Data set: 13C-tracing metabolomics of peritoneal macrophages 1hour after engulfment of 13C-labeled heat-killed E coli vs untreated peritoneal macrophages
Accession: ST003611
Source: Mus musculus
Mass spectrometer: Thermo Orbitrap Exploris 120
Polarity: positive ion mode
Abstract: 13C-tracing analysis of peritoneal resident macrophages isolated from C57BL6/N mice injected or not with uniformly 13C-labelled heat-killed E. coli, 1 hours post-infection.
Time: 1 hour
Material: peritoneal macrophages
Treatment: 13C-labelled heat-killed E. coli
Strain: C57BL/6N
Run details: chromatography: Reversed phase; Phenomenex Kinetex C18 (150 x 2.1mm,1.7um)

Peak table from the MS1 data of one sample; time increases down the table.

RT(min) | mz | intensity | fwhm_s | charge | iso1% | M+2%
3.69 | 89.843 | 7.0e4 | 4 | - | - | -
3.69 | 670.611 | 7.0e4 | 4 | - | - | -
3.69 | 536.200 | 6.5e4 | 5 | - | - | -
3.70 | 69.045 | 6.0e5 | 27 | - | - | -
3.70 | 216.923 | 4.5e5 | 2 | - | - | -
3.70 | 243.942 | 2.9e5 | 2 | - | - | -
3.70 | 107.967 | 1.6e5 | 6 | - | - | -
3.70 | 814.634 | 1.3e5 | 3 | - | - | -
3.70 | 311.929 | 1.0e5 | 2 | - | - | -
3.70 | 818.604 | 9.1e4 | 4 | - | - | -
3.70 | 291.193 | 8.4e4 | 1 | - | - | -
3.70 | 229.137 | 7.7e4 | 3 | - | - | -
3.70 | 158.964 | 1.3e6 | 2 | - | - | -
3.70 | 362.926 | 9.4e5 | 2 | - | - | -
3.70 | 430.914 | 8.4e5 | 2 | - | - | -
3.70 | 294.939 | 7.6e5 | 2 | - | - | -
3.70 | 150.128 | 4.9e5 | 8 | 1 | 13 | -
3.70 | 116.144 | 4.7e5 | 4 | - | - | -
3.70 | 498.901 | 3.8e5 | 2 | - | - | -
3.70 | 213.142 | 3.4e5 | 2 | - | - | -
3.70 | 188.024 | 3.3e5 | 1 | - | - | -
3.70 | 814.537 | 3.1e5 | 7 | 1 | 49 | 17
3.70 | 557.095 | 3.0e5 | 5 | 1 | 38 | 36
3.70 | 566.889 | 2.7e5 | 1 | - | - | -
3.70 | 122.097 | 2.5e5 | 83 | - | - | -
3.70 | 169.145 | 2.2e5 | 4 | - | - | -
3.70 | 796.583 | 1.9e5 | 4 | 1 | 52 | -
3.70 | 242.925 | 1.7e5 | 2 | - | - | -
3.70 | 218.920 | 1.6e5 | 3 | - | - | -
3.70 | 118.123 | 1.5e5 | 3 | - | - | -
3.70 | 186.009 | 1.5e5 | 2 | - | - | -
3.70 | 352.897 | 1.5e5 | 2 | - | - | -
3.70 | 116.082 | 1.4e5 | 2 | - | - | -
3.70 | 634.877 | 1.3e5 | 1 | - | - | -
3.70 | 440.869 | 1.2e5 | 2 | - | - | -
3.70 | 194.118 | 1.2e5 | 2 | - | - | -
3.70 | 372.882 | 1.1e5 | 2 | - | - | -
3.70 | 170.092 | 1.1e5 | 4 | - | - | -
3.70 | 112.112 | 1.1e5 | 5 | - | - | -
3.70 | 836.518 | 1.0e5 | 4 | 1 | 60 | -
3.70 | 379.917 | 1.0e5 | 1 | - | - | -
3.70 | 758.222 | 1.0e5 | 3 | 3 | 81 | -
3.70 | 447.904 | 9.4e4 | 1 | - | - | -
3.70 | 702.864 | 9.0e4 | 1 | - | - | -
3.70 | 689.533 | 7.4e4 | 4 | - | - | -
3.70 | 284.910 | 7.1e4 | 2 | - | - | -
3.70 | 220.156 | 6.9e4 | 3 | - | - | -
3.70 | 764.522 | 6.7e4 | 3 | - | - | -
3.71 | 121.966 | 9.9e5 | 2 | - | - | -
3.71 | 101.071 | 8.6e5 | 2 | - | - | -
3.71 | 123.965 | 6.3e5 | 2 | - | - | -
3.71 | 103.956 | 5.0e5 | 2 | - | - | -
3.71 | 850.555 | 3.4e5 | 3 | 1 | 48 | -
3.71 | 876.571 | 2.0e5 | 3 | - | - | -
3.71 | 145.979 | 1.7e5 | 2 | - | - | -
3.71 | 610.184 | 1.5e5 | 3 | 1 | 56 | 33
3.71 | 834.599 | 1.4e5 | 4 | - | - | -
3.71 | 420.885 | 1.4e5 | 2 | - | - | -
3.71 | 829.555 | 1.3e5 | 4 | - | - | -
3.71 | 176.143 | 1.2e5 | 3 | - | - | -
3.71 | 741.525 | 9.0e4 | 4 | - | - | -
3.71 | 797.084 | 9.0e4 | 3 | 2 | 108 | -
3.71 | 488.873 | 8.3e4 | 1 | - | - | -
3.71 | 804.554 | 7.8e4 | 2 | - | - | -
3.71 | 748.613 | 7.4e4 | 3 | - | - | -
3.71 | 140.068 | 7.6e5 | 1 | - | - | -
3.71 | 118.086 | 6.6e5 | 1 | - | - | -
3.71 | 835.667 | 4.2e5 | 4 | 1 | 54 | 17
3.71 | 769.558 | 3.8e5 | 4 | - | - | -
3.71 | 794.606 | 3.7e5 | 3 | - | - | -
3.71 | 757.556 | 3.4e5 | 5 | 1 | 24 | -
3.71 | 832.585 | 2.9e5 | 4 | 1 | 48 | -
3.71 | 718.575 | 2.4e5 | 2 | - | - | -
3.71 | 746.510 | 2.3e5 | 6 | 1 | 50 | -
3.71 | 704.523 | 2.2e5 | 3 | 1 | 38 | -
3.71 | 798.542 | 2.2e5 | 3 | 1 | 56 | -
3.71 | 730.539 | 2.0e5 | 3 | - | - | -
3.71 | 795.575 | 1.9e5 | 2 | 2 | 58 | -
3.71 | 772.526 | 1.9e5 | 3 | - | - | -
3.71 | 774.602 | 1.7e5 | 2 | - | - | -
3.71 | 744.590 | 1.7e5 | 3 | - | - | -
3.71 | 345.898 | 1.5e5 | 1 | - | - | -
3.71 | 783.069 | 1.4e5 | 2 | - | - | -
3.71 | 158.096 | 1.3e5 | 61 | - | - | -
3.71 | 726.505 | 1.3e5 | 5 | - | - | -
3.71 | 277.910 | 1.2e5 | 2 | - | - | -
3.71 | 413.885 | 9.4e4 | 1 | - | - | -
3.71 | 774.636 | 8.6e4 | 2 | - | - | -
3.71 | 317.903 | 8.6e4 | 2 | - | - | -
3.71 | 772.078 | 8.4e4 | 2 | - | - | -
3.71 | 136.062 | 7.7e4 | 2 | - | - | -
3.71 | 809.085 | 7.0e4 | 2 | - | - | -
3.71 | 753.589 | 6.8e4 | 3 | - | - | -
3.71 | 824.559 | 6.7e4 | 2 | - | - | -
3.72 | 792.555 | 9.1e5 | 4 | 1 | 51 | 23
3.72 | 768.589 | 7.7e5 | 4 | 1 | 50 | 16
3.72 | 750.544 | 4.4e5 | 4 | 1 | 50 | -
3.72 | 806.570 | 4.0e5 | 4 | 1 | 58 | -
3.72 | 744.555 | 3.8e5 | 3 | 1 | 59 | -
3.72 | 244.181 | 3.5e5 | 1 | - | - | -
3.72 | 776.560 | 3.3e5 | 4 | 1 | 59 | 16
3.72 | 752.559 | 3.1e5 | 4 | 1 | 55 | 20
3.72 | 730.575 | 2.7e5 | 3 | 1 | 46 | -
3.72 | 84.510 | 2.4e5 | 2 | - | - | -
3.72 | 731.606 | 1.7e5 | 1 | 1 | 37 | -
3.72 | 179.093 | 1.7e5 | 7 | - | - | -
3.72 | 767.542 | 1.5e5 | 3 | - | - | -
3.72 | 836.616 | 1.4e5 | 4 | 1 | 63 | -
3.72 | 697.526 | 1.4e5 | 4 | - | - | -
3.72 | 788.672 | 1.3e5 | 1 | - | - | -
3.72 | 208.156 | 1.3e5 | 4 | - | - | -
3.72 | 87.401 | 1.1e5 | 3 | - | - | -
3.72 | 700.528 | 1.0e5 | 2 | - | - | -
3.72 | 249.915 | 9.5e4 | 2 | - | - | -
3.72 | 84.621 | 9.1e4 | 3 | - | - | -
3.72 | 764.559 | 6.7e4 | 2 | - | - | -
3.72 | 734.570 | 1.1e6 | 4 | 1 | 43 | 13
3.72 | 788.617 | 1.0e6 | 4 | 1 | 54 | 16
3.72 | 813.685 | 9.5e5 | 2 | 1 | 55 | 19
3.72 | 724.528 | 6.7e5 | 30 | 1 | 46 | -
3.72 | 333.425 | 6.0e5 | 2 | - | - | -
3.72 | 746.606 | 5.5e5 | 5 | - | - | -
3.72 | 182.962 | 4.1e5 | 6 | - | - | -
3.72 | 398.340 | 4.1e5 | 2 | - | - | -
3.72 | 675.544 | 3.9e5 | 2 | - | - | -
3.72 | 718.539 | 3.6e5 | 4 | 1 | 55 | -
3.72 | 304.894 | 2.8e5 | 3 | - | - | -
3.72 | 726.545 | 1.8e5 | 4 | - | - | -
3.72 | 331.418 | 1.7e5 | 1 | - | - | -
3.72 | 796.621 | 1.5e5 | 3 | 1 | 62 | -
3.72 | 720.555 | 1.2e5 | 2 | - | - | -
3.72 | 785.653 | 1.1e5 | 2 | - | - | -
3.72 | 689.560 | 1.1e5 | 2 | - | - | -
3.72 | 748.584 | 1.0e5 | 3 | - | - | -
3.73 | 329.270 | 1.9e5 | 1 | - | - | -
3.73 | 772.623 | 1.8e5 | 3 | 1 | 49 | -
3.73 | 772.586 | 1.7e5 | 3 | 1 | 57 | -
3.74 | 389.727 | 1.3e6 | 3 | 2 | 37 | -
3.74 | 95.044 | 1.0e6 | 2 | - | - | -
3.74 | 131.034 | 9.0e5 | 1 | - | - | -
3.74 | 94.546 | 8.7e5 | 2 | - | - | -
3.74 | 402.735 | 8.6e5 | 4 | 1 | 37 | -
3.74 | 200.972 | 7.5e5 | 3 | - | - | -
3.74 | 354.932 | 6.7e5 | 3 | - | - | -
3.74 | 115.964 | 6.5e5 | 1 | - | - | -
3.74 | 177.981 | 5.0e5 | 1 | - | - | -
3.74 | 341.924 | 4.9e5 | 1 | - | - | -
3.74 | 355.876 | 4.7e5 | 1 | - | - | -
3.74 | 318.908 | 3.3e5 | 1 | - | - | -
3.74 | 411.758 | 1.1e6 | 4 | - | - | -
3.74 | 318.887 | 9.8e5 | 2 | - | - | -
3.74 | 413.266 | 8.5e5 | 2 | - | - | -
3.74 | 189.489 | 7.9e5 | 1 | - | - | -
3.74 | 399.740 | 7.6e5 | 4 | 2 | 76 | -
3.74 | 174.953 | 7.1e5 | 1 | - | - | -
3.74 | 255.939 | 6.0e5 | 2 | - | - | -
3.74 | 538.723 | 4.1e5 | 3 | - | - | -
3.74 | 213.983 | 4.1e5 | 1 | - | - | -
3.74 | 123.040 | 4.0e5 | 3 | - | - | -
3.74 | 219.033 | 3.9e5 | 2 | - | - | -
3.74 | 209.946 | 3.7e5 | 2 | - | - | -
3.74 | 400.845 | 3.6e5 | 2 | - | - | -
3.74 | 78.999 | 2.8e5 | 1 | - | - | -
3.74 | 151.035 | 1.5e6 | 2 | - | - | -
3.74 | 415.261 | 1.5e6 | 4 | 2 | 54 | -
3.74 | 433.819 | 1.5e6 | 2 | - | - | -
3.74 | 423.740 | 1.5e6 | 3 | - | - | -
3.74 | 484.268 | 1.2e6 | 2 | 2 | 71 | -
3.74 | 100.014 | 1.2e6 | 2 | - | - | -
3.74 | 203.022 | 1.1e6 | 3 | - | - | -
3.74 | 505.749 | 1.1e6 | 2 | - | - | -
3.74 | 464.723 | 1.0e6 | 2 | - | - | -
3.74 | 73.532 | 9.9e5 | 2 | - | - | -
3.74 | 405.824 | 9.2e5 | 2 | - | - | -
3.74 | 480.223 | 9.1e5 | 2 | - | - | -
3.74 | 400.766 | 8.1e5 | 4 | - | - | -
3.74 | 137.000 | 8.1e5 | 2 | - | - | -
3.74 | 441.811 | 7.4e5 | 5 | - | - | -
3.74 | 318.792 | 6.9e5 | 2 | - | - | -
3.74 | 501.234 | 6.7e5 | 2 | 2 | 83 | -
3.74 | 406.758 | 6.5e5 | 4 | - | - | -
3.74 | 424.766 | 6.3e5 | 4 | 2 | 58 | -
3.74 | 107.518 | 6.3e5 | 13 | - | - | -
3.74 | 92.006 | 6.0e5 | 2 | - | - | -
3.74 | 364.798 | 5.7e5 | 2 | - | - | -
3.74 | 415.743 | 5.6e5 | 1 | 2 | 73 | -
3.74 | 187.981 | 5.4e5 | 2 | - | - | -
3.74 | 435.819 | 4.9e5 | 1 | - | - | -
3.74 | 537.726 | 4.8e5 | 1 | - | - | -
3.74 | 128.951 | 4.8e5 | 6 | - | - | -
3.74 | 101.012 | 4.5e5 | 4 | - | - | -
3.74 | 133.032 | 4.5e5 | 2 | - | - | -
3.74 | 479.724 | 4.4e5 | 2 | - | - | -
3.74 | 92.504 | 4.4e5 | 5 | - | - | -
3.74 | 471.240 | 4.2e5 | 2 | - | - | -
3.74 | 401.250 | 4.2e5 | 4 | - | - | -
3.74 | 478.330 | 4.0e5 | 3 | - | - | -
3.74 | 180.022 | 4.0e5 | 2 | - | - | -
3.74 | 131.032 | 4.0e5 | 5 | - | - | -
3.75 | 137.987 | 1.6e6 | 5 | - | - | -
